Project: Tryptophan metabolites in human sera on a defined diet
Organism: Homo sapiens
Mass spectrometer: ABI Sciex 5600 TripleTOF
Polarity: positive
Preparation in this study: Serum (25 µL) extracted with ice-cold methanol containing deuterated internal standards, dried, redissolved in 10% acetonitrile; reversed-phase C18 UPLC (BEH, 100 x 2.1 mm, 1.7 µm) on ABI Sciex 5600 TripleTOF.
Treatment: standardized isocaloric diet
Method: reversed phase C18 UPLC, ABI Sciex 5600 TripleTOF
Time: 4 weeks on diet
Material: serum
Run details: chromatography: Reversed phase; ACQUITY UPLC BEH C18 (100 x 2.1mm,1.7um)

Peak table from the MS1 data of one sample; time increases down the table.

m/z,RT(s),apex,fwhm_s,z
209.212,941,4.1e2,16,-
382.248,941,4.1e2,11,-
153.142,941,3.9e2,14,-
487.392,941,3.7e2,14,-
261.177,941,3.7e2,46,-
487.355,941,3.7e2,23,1
177.181,941,3.6e2,12,-
139.124,941,3.5e2,12,-
381.257,941,3.4e2,14,-
340.225,941,3.3e2,9,-
324.327,941,3.2e2,14,-
496.400,941,3.2e2,9,-
430.427,941,3.2e2,30,-
228.224,941,3.2e2,16,-
149.146,941,3.2e2,16,-
389.308,941,3.1e2,28,-
477.375,941,3.0e2,11,-
113.142,941,3.0e2,14,-
135.129,941,3.0e2,23,-
395.261,941,2.9e2,16,-
321.276,941,2.9e2,12,-
351.290,941,2.9e2,14,-
299.172,941,2.9e2,12,-
141.177,941,2.9e2,12,-
191.199,941,2.7e2,18,-
223.228,941,2.5e2,14,-
127.159,941,2.4e2,18,-
300.178,941,2.3e2,23,-
321.247,941,2.3e2,16,-
151.161,941,2.3e2,21,-
115.085,941,2.2e2,12,-
383.252,941,2.1e2,9,-
488.388,941,2.0e2,12,-
85.108,941,2.0e2,12,-
111.091,941,2.0e2,9,-
398.386,941,2.0e2,44,2
293.172,941,2.0e2,14,-
385.881,941,1.9e2,9,-
125.107,941,1.8e2,23,-
121.111,941,1.8e2,18,-
